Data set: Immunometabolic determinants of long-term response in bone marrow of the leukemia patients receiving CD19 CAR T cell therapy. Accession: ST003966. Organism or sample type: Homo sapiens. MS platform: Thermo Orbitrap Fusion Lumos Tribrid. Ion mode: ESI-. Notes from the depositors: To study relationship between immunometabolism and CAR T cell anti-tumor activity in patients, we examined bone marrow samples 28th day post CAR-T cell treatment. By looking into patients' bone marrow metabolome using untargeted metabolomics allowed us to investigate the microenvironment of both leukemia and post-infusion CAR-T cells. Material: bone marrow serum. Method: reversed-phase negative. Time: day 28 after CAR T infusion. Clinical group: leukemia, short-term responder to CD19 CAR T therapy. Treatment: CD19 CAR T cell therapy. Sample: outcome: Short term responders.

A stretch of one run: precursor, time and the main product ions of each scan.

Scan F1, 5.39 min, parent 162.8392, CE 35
strong (>30%): 44.9977 118.9179 118.9920 134.9135 162.8382
medium (5-30%): 45.9511 92.9952 134.1679 145.8109

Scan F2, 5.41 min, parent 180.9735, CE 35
strong (>30%): 44.9977 92.9933
medium (5-30%): 49.0035 90.9039 92.9195 136.9829
weak (<5%): 68.9955 112.9851 156.1458 174.9582

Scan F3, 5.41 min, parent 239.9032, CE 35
strong (>30%): 149.5996 149.6083 149.6178 149.6274 149.6368 149.6447
medium (5-30%): 149.5827 149.5910 149.6538 178.2953

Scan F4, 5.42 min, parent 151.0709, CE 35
strong (>30%): 86.0508 88.0665 106.0770
medium (5-30%): 44.9979 151.0702
weak (<5%): 46.0371 86.9386 126.9268

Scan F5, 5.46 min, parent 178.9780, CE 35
strong (>30%): 44.9977 90.9976
medium (5-30%): 47.0079 92.9954 134.9873
weak (<5%): 84.9904 86.0298 94.9928 116.9830

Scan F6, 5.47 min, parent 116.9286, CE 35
strong (>30%): 99.9252 116.9279
medium (5-30%): 73.0290
weak (<5%): 59.0134 71.0498 87.0446 99.0085

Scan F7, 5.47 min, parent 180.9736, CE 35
strong (>30%): 44.9977 92.9933
medium (5-30%): 49.0035 68.9953 92.9194 112.9850 136.9829
weak (<5%): 90.9038 127.0290

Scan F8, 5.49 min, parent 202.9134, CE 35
strong (>30%): 44.9979 45.9610 62.0254 62.0841 78.0794 102.0556 124.1566 129.9473 159.8740

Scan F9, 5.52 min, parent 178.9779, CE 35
strong (>30%): 44.9978 90.9976
medium (5-30%): 47.0078 134.9873
weak (<5%): 84.9625 90.9243 92.9955 122.9589 134.9825 167.8108

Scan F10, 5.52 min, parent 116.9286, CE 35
strong (>30%): 99.9252 116.9279
medium (5-30%): 73.0290
weak (<5%): 59.0135 71.0499 87.0447

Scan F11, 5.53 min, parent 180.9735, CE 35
strong (>30%): 44.9978 92.9933
medium (5-30%): 49.0035 68.9954 92.9194 112.9850 136.9829
weak (<5%): 52.9033 82.0295 90.9040

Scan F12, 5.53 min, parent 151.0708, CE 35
strong (>30%): 86.0509 88.0665 106.0770
medium (5-30%): 151.0701
weak (<5%): 42.9097 43.9928 71.0660

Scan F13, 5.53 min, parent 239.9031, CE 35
strong (>30%): 51.9874 131.0999 137.1620 149.9072 151.9226 179.9053 225.2591

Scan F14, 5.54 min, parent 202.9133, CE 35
strong (>30%): 44.9978 75.0048 116.0790 133.0596

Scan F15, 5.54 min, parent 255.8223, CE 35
strong (>30%): 149.6039 149.6130 149.6229 149.6323 149.6411 219.8444
medium (5-30%): 149.5873 149.6493 178.2922 178.2999

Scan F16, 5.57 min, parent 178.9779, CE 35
strong (>30%): 44.9977 90.9976
medium (5-30%): 47.0079 134.9873
weak (<5%): 59.0135 68.0187 84.9903 92.9955 94.9925 97.0826

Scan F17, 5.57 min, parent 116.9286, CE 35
strong (>30%): 99.9252 116.9279
medium (5-30%): 73.0291
weak (<5%): 59.0134 71.0498 87.0445

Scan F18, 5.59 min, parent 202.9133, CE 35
strong (>30%): 75.0048 113.8915 125.9297

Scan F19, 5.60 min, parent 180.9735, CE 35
strong (>30%): 44.9977 92.9933
medium (5-30%): 49.0035 68.9953 92.9195 136.9829
weak (<5%): 90.9038 92.0252 112.9849 136.9089

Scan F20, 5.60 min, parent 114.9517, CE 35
strong (>30%): 97.9308 114.9510
medium (5-30%): 41.9981 44.9977 47.0020 68.9953 71.0135
weak (<5%): 44.0338 45.9228

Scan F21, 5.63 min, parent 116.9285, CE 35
strong (>30%): 99.9252 116.9279
medium (5-30%): 73.0291
weak (<5%): 41.9981 59.0134 71.0498

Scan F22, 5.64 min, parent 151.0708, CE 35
strong (>30%): 86.0509 88.0665 106.0770
medium (5-30%): 44.9978 151.0700
weak (<5%): 47.9024 47.9390 107.0498

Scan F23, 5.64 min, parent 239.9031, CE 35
strong (>30%): 50.7277 159.4922 178.2969 208.7941
medium (5-30%): 49.7664 54.8410 117.3534 143.1368 183.9128 194.2534

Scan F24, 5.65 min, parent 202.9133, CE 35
strong (>30%): 44.9978 46.0378 51.0637 57.0341 67.9041 75.0050

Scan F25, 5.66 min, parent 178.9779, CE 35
strong (>30%): 44.9978 90.9976
medium (5-30%): 47.0078 134.9873
weak (<5%): 68.9953 84.9902 92.9954 94.9928 122.9584 149.8592

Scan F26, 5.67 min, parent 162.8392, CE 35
strong (>30%): 44.9977 118.9178 118.9919 134.9133 162.8385
medium (5-30%): 64.0864 74.0544 92.9953

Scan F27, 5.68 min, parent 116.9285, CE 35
strong (>30%): 71.0498 99.9253 116.9279
medium (5-30%): 73.0291
weak (<5%): 59.0134

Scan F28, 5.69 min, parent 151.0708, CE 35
strong (>30%): 86.0509 88.0665 106.0770
medium (5-30%): 151.0700
weak (<5%): 44.9978 55.0263 69.9812 119.9745

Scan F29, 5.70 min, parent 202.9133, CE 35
strong (>30%): 44.9978 54.9986 69.0040 70.9934 75.0049 101.9434

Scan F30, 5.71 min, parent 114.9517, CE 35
strong (>30%): 68.9953 97.9308 114.9510
medium (5-30%): 41.9982 44.9977 47.0020 50.8961 50.9094 71.0136

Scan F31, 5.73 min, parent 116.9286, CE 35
strong (>30%): 71.0498 99.9252
medium (5-30%): 116.9279
weak (<5%): 44.9977 73.0290 115.0394

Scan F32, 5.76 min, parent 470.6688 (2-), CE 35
strong (>30%): 128.0346 141.0662 185.0558 265.1293 283.1398 397.1827 461.6623 470.6672
medium (5-30%): 167.0454 462.1633

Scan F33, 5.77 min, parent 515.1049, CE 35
strong (>30%): 153.9618 210.9830 237.0139 340.0406
medium (5-30%): 171.9723 228.0136 283.0191 301.0299 329.0247 469.0986

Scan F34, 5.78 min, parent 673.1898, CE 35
strong (>30%): 153.9617 210.9829 237.0138 340.0406 469.0985
medium (5-30%): 171.9724 203.0818 228.0137 283.0191 301.0294

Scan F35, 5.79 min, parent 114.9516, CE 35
strong (>30%): 68.9954 97.9308 114.9510
medium (5-30%): 41.9982 44.9978 47.0020 71.0136 80.9063 105.0036

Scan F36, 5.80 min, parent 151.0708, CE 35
strong (>30%): 86.0508 88.0665 106.0770
medium (5-30%): 44.9978 151.0702
weak (<5%): 85.0232

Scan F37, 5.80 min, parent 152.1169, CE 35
strong (>30%): 44.9978 132.9514 139.1696 152.1163

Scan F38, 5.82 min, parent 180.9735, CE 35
strong (>30%): 44.9977 92.9932
medium (5-30%): 49.0035 68.9953 92.9194 112.9850 136.9829
weak (<5%): 53.0445 90.9038 93.1230

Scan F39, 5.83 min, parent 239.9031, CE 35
strong (>30%): 58.0554 64.0764 138.0734 151.9228

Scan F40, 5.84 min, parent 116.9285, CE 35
strong (>30%): 99.9252 116.9279
medium (5-30%): 71.0498 73.0290
weak (<5%): 59.0135

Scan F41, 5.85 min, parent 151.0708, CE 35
strong (>30%): 86.0509 88.0665 106.0770
medium (5-30%): 44.9978 151.0699
weak (<5%): 54.9563

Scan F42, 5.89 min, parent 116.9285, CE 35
strong (>30%): 99.9252 116.9279
medium (5-30%): 71.0498 73.0290
weak (<5%): 59.0134

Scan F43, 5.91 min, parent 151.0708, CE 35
strong (>30%): 86.0508 88.0665 106.0770
medium (5-30%): 151.0703
weak (<5%): 44.9978 85.0569 111.9529 140.9596

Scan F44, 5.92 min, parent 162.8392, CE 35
strong (>30%): 44.9977 118.9179 118.9919 162.8382
medium (5-30%): 46.0102 55.0650 72.0653 92.9952 134.9130 145.8896

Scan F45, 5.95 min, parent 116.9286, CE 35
strong (>30%): 99.9252 116.9279
medium (5-30%): 71.0498 73.0290
weak (<5%): 59.0135

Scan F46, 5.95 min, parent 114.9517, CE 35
strong (>30%): 68.9953 97.9308 114.9510
medium (5-30%): 41.9982 44.9978 47.0020 57.0826 66.0178 71.0135

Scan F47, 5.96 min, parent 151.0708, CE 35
strong (>30%): 86.0509 88.0665 106.0770
medium (5-30%): 44.9979 107.0496 151.0699
weak (<5%): 40.9297 80.0201

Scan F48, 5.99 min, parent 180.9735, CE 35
strong (>30%): 44.9977 92.9933
medium (5-30%): 49.0035 68.9953 92.9195 136.9829
weak (<5%): 59.0135 90.9038 112.9852 121.0288

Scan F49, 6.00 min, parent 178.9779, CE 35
strong (>30%): 44.9977 90.9976
medium (5-30%): 47.0078 68.9954 84.9903 92.9953 134.9873
weak (<5%): 51.9403 94.0992 156.8396

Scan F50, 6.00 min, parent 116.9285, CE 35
strong (>30%): 99.9252 116.9279
medium (5-30%): 73.0290
weak (<5%): 59.0135 71.0498

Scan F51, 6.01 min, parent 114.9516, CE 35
strong (>30%): 97.9308 114.9510
medium (5-30%): 41.9982 44.9977 47.0020 55.0084 66.9985 68.9953 83.8730 87.9526

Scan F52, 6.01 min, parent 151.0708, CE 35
strong (>30%): 86.0509 88.0665 106.0770
medium (5-30%): 44.9978 151.0700
weak (<5%): 139.0432

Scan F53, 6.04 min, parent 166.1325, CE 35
strong (>30%): 124.1213
medium (5-30%): 166.1316
weak (<5%): 41.0029 77.0787 90.0216 121.9044 122.1428 126.1330 151.9275 163.0632

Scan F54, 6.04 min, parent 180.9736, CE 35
strong (>30%): 44.9977 92.9933
medium (5-30%): 41.9981 49.0035 68.9953 90.9039 92.9195 136.9829
weak (<5%): 61.0160 112.9852

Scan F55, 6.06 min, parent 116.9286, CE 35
strong (>30%): 99.9252 116.9279
medium (5-30%): 73.0291
weak (<5%): 59.0134 71.0498

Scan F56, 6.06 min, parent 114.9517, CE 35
strong (>30%): 97.9308 114.9510
medium (5-30%): 41.9981 44.9977 47.0020 68.9954 71.0134

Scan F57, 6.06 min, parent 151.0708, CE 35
strong (>30%): 86.0508 88.0665 106.0770
medium (5-30%): 151.0701
weak (<5%): 44.9978 67.0184 80.1047 109.0244 110.8448

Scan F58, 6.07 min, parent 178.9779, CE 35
strong (>30%): 44.9977 90.9976
medium (5-30%): 47.0078 92.9951 134.9872
weak (<5%): 68.9954 84.9901 94.9927 122.9585 172.9898

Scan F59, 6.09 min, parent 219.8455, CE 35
strong (>30%): 93.9089 129.8668 139.0021 162.1875 169.0102 217.1084 219.8447

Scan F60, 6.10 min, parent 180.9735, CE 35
strong (>30%): 44.9977 92.9933
medium (5-30%): 49.0035 68.9953 90.9037 92.9195 136.9830
weak (<5%): 93.0343 112.9849 162.1724

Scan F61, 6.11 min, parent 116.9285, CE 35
strong (>30%): 99.9252 116.9279
medium (5-30%): 73.0291
weak (<5%): 59.0135 71.0498

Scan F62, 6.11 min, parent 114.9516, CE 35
strong (>30%): 68.9953 97.9308 114.9510
medium (5-30%): 43.9780 44.9977 47.0020 66.9986

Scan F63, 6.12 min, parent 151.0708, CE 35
strong (>30%): 88.0665 106.0770
medium (5-30%): 44.9978 86.0508 151.0703
weak (<5%): 103.0534 130.1598

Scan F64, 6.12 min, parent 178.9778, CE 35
strong (>30%): 44.9977 90.9976
medium (5-30%): 47.0078 68.9955 84.9902 92.9952 134.9873
weak (<5%): 67.9077 94.9928 122.9588

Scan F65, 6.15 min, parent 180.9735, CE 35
strong (>30%): 44.9978 92.9933
medium (5-30%): 49.0035 68.9953 92.9195 112.9851 136.9830
weak (<5%): 90.9039 93.0151 159.0551

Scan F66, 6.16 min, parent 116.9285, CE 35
strong (>30%): 99.9252 116.9279
medium (5-30%): 73.0290
weak (<5%): 59.0134 71.0498

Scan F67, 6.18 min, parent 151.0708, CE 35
strong (>30%): 88.0665 106.0770
medium (5-30%): 44.9978 86.0509 107.0499 151.0698
weak (<5%): 94.9566 101.0451

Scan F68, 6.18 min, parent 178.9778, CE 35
strong (>30%): 44.9977 90.9976
medium (5-30%): 47.0078 84.9902 92.9951 134.9873
weak (<5%): 59.0134 68.9955 94.9925 178.9783

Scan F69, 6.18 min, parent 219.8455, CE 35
strong (>30%): 50.7281 59.0136 129.8665 178.2986
medium (5-30%): 43.3879 43.4147 50.6877 57.8026 62.2655 90.1831

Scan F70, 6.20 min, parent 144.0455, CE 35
strong (>30%): 100.9331 144.0447
medium (5-30%): 85.9463 98.0638 99.9253 101.8853 115.9509 136.8775 140.1590

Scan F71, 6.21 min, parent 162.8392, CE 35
strong (>30%): 44.9977 92.9953 118.9919 162.8383
medium (5-30%): 59.0135 59.9138 66.9986 83.9069 118.9181 134.9133

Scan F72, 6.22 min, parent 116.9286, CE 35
strong (>30%): 99.9252 116.9279
medium (5-30%): 73.0290
weak (<5%): 49.0079 59.0134 71.0498

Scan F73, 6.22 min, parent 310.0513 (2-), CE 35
strong (>30%): 85.0291 113.0239 269.0449
medium (5-30%): 71.0135 75.0083 95.0134 99.0083 146.9606 174.9555 270.0493

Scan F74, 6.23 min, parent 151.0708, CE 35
strong (>30%): 86.0509 88.0665 106.0770
medium (5-30%): 151.0700
weak (<5%): 44.9978 63.0028 75.0173 85.0645 106.9922 127.0275

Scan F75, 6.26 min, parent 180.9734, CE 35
strong (>30%): 44.9978 92.9933
medium (5-30%): 49.0035 68.9953 92.9194 136.9830
weak (<5%): 68.0197 90.9038 102.8650 112.9850

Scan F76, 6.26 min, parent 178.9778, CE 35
strong (>30%): 44.9978 90.9976
medium (5-30%): 47.0079 68.9954 92.9952 134.9872
weak (<5%): 84.9903 91.9185 94.9929 125.9087

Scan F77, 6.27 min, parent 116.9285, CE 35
strong (>30%): 99.9252 116.9279
medium (5-30%): 73.0290
weak (<5%): 49.0079 71.0498

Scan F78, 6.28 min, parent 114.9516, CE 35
strong (>30%): 47.0020 68.9953 97.9308 114.9511
medium (5-30%): 41.9981 44.9978 64.9799 65.8990 66.9986 71.0135

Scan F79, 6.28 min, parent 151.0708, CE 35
strong (>30%): 86.0509 88.0665 106.0770
medium (5-30%): 151.0702
weak (<5%): 44.9775 44.9978 52.9401 104.9252

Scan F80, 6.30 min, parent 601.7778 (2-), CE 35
strong (>30%): 601.7751
medium (5-30%): 166.0618 184.0723 202.0829 491.2249 592.7700 593.2717
weak (<5%): 241.0938 554.2677 983.4549

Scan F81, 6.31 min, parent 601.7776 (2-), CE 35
strong (>30%): 166.0620 184.0725 202.0831 593.2729 593.7740
medium (5-30%): 185.0759 241.0940 491.7271 603.2801 984.4600

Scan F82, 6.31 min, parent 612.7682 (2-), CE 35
strong (>30%): 612.7655
medium (5-30%): 166.0618 184.0723 202.0828 224.0648 576.2493 603.7608
weak (<5%): 519.2280 604.2620 1005.4357

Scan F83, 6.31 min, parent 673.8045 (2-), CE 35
strong (>30%): 673.8011
medium (5-30%): 184.0723 241.0937 346.1359 664.7968 665.2978
weak (<5%): 166.0618 298.1150 554.2673 983.4548

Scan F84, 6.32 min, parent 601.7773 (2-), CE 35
strong (>30%): 166.0618 184.0723 593.7730 603.2797
medium (5-30%): 131.0823 178.2972 185.0758 202.0829 492.2281 594.2744

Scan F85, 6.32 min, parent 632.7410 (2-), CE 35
strong (>30%): 184.0724 605.7235 614.7286
medium (5-30%): 166.0619 596.7176 606.2245 614.2312 615.2296 623.7336 632.7392

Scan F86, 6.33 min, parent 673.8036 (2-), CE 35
strong (>30%): 184.0724 665.2985 665.7992 675.3052
medium (5-30%): 166.0619 241.0938 298.1151 346.1360 554.2676 984.4579

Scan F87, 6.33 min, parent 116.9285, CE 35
strong (>30%): 99.9252 116.9279
medium (5-30%): 73.0290
weak (<5%): 59.0135 71.0498

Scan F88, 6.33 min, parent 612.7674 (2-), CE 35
strong (>30%): 166.0617 184.0723 202.0829 604.2624
medium (5-30%): 178.2993 224.0650 576.2493 577.2522 604.7631 614.2679

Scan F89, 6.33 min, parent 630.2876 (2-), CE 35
strong (>30%): 630.2863
medium (5-30%): 113.0354 127.0510 184.0724 241.0938 259.1043 554.2682 621.2817 621.7828 983.4567

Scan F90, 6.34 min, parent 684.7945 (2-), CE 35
strong (>30%): 684.7925
medium (5-30%): 184.0722 338.1075 346.1360 576.2496 675.7877 676.2888
weak (<5%): 166.0617 178.2925 1005.4362

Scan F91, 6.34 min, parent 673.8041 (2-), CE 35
strong (>30%): 184.0719 665.7993 675.3053
medium (5-30%): 149.6112 149.6214 149.6311 241.0931 346.1358 666.3006 675.8070

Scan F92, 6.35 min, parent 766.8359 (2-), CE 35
strong (>30%): 757.8289 758.3304 766.8336
medium (5-30%): 184.0723 241.0938 554.2677 704.7921 748.8231 749.3246 983.4565

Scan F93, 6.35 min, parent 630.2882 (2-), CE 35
strong (>30%): 127.0507 184.0719 241.0932 621.7822 622.2836
medium (5-30%): 113.0350 167.0453 259.1035 612.7726 631.7902

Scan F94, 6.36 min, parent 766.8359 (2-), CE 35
strong (>30%): 758.3302 758.8307 768.3376
medium (5-30%): 178.2919 184.0719 241.0929 705.2927 749.3240 759.3325 984.4583

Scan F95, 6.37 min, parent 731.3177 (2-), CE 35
strong (>30%): 722.3107 731.3153
medium (5-30%): 184.0723 241.0938 554.2681 704.7933 705.2934 713.8014 722.8116 983.4565

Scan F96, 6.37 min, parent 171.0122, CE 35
strong (>30%): 79.9569 107.0496 114.9510
medium (5-30%): 44.9977 92.9952 96.9405 98.9562 126.8804 142.9458 171.0113

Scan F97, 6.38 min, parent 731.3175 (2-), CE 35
strong (>30%): 184.0724 722.8127 723.3135 732.8195
medium (5-30%): 241.0939 705.2951 713.8074 714.3027 723.8147 984.4601

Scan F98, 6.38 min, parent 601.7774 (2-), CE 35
strong (>30%): 184.0723 592.7698 601.7751
medium (5-30%): 149.6128 149.6229 166.0618 202.0829 491.2246 554.2673
weak (<5%): 241.0937

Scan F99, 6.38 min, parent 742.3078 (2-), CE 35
strong (>30%): 742.3068
medium (5-30%): 184.0724 576.2503 724.7941 733.3022 733.8030 1005.4386
weak (<5%): 241.0939 715.7847 724.2963

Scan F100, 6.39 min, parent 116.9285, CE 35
strong (>30%): 99.9252 116.9279
medium (5-30%): 73.0290
weak (<5%): 59.0135 71.0498

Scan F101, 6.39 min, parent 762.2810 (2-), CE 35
strong (>30%): 744.2699 744.7706 753.2740 753.7749
medium (5-30%): 184.0723 469.0588 726.2589 735.2648 735.7650 752.7769

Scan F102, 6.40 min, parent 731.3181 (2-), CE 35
strong (>30%): 723.3126 723.8132 732.8188 733.3198
medium (5-30%): 184.0723 241.0938 696.7892 705.7937 714.3067 714.8013

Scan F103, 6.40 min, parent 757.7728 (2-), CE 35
strong (>30%): 748.7660 749.2676 757.7714
medium (5-30%): 184.0720 554.2675 735.7767 736.2775 739.7612 740.2611
weak (<5%): 241.0932

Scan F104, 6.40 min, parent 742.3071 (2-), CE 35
strong (>30%): 733.8026 734.3024
medium (5-30%): 184.0723 576.2500 577.2527 716.2850 724.7974 725.2929 734.8022 1006.4401

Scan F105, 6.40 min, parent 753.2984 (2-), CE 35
strong (>30%): 753.2947
medium (5-30%): 184.0723 435.1238 576.2499 735.7736 743.2946 743.7939 744.2878 744.7877
weak (<5%): 418.0975

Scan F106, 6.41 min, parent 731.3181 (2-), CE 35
strong (>30%): 732.8192
medium (5-30%): 178.2949 184.0721 706.2947 714.8082 715.3033 723.8137 724.3130 733.3206 733.8231

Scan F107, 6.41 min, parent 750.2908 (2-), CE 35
strong (>30%): 731.8166 750.2891
medium (5-30%): 178.2971 184.0719 554.2668 722.8113 731.3152 732.3170 741.2843 741.7852

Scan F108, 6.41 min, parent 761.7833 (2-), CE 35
strong (>30%): 744.2684 753.2732
medium (5-30%): 184.0719 469.0579 726.2580 735.2634 743.7726 752.2751 752.7755 761.7805

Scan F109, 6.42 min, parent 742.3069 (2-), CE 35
strong (>30%): 734.3018 734.7999 743.8074 744.3065
medium (5-30%): 178.2931 184.0718 576.2499 577.2510 725.2921 725.7937

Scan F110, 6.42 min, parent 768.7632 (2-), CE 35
strong (>30%): 759.7568 760.2581 768.7622
medium (5-30%): 178.2941 184.0723 576.2504 745.2553 746.7673 750.2898 754.2607

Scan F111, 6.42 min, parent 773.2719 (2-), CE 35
strong (>30%): 746.2535 755.2590 755.7607 764.2643 764.7656
medium (5-30%): 178.2936 487.0680 576.2497 746.7546 763.7678

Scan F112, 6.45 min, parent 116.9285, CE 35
strong (>30%): 99.9252 116.9279
medium (5-30%): 73.0290
weak (<5%): 49.0080 59.0134 71.0498

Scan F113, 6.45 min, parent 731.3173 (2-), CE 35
strong (>30%): 731.3146
medium (5-30%): 184.0723 241.0938 704.7914 705.2919 713.3041 713.8007 722.3095 722.8108 983.4548

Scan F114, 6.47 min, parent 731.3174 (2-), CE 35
strong (>30%): 184.0723 722.8114 723.3121 732.8187
medium (5-30%): 241.0936 705.2938 713.8057 714.2997 723.8130 984.4575

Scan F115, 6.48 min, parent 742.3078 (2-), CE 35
strong (>30%): 733.3004 742.3059
medium (5-30%): 178.2899 178.3000 184.0719 576.2495 707.2778 724.7923 733.8028 1005.4385

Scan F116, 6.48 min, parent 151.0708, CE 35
strong (>30%): 86.0508 88.0665 106.0770
medium (5-30%): 151.0700
weak (<5%): 61.0382 95.0655 95.8973 137.0003

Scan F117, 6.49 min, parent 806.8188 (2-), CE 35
strong (>30%): 757.8283 758.3297 806.8168
medium (5-30%): 184.0723 554.2678 748.8231 749.3246 797.8118 798.3132 983.4561

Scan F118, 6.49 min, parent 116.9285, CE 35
strong (>30%): 99.9252 116.9279
medium (5-30%): 73.0290
weak (<5%): 71.0498
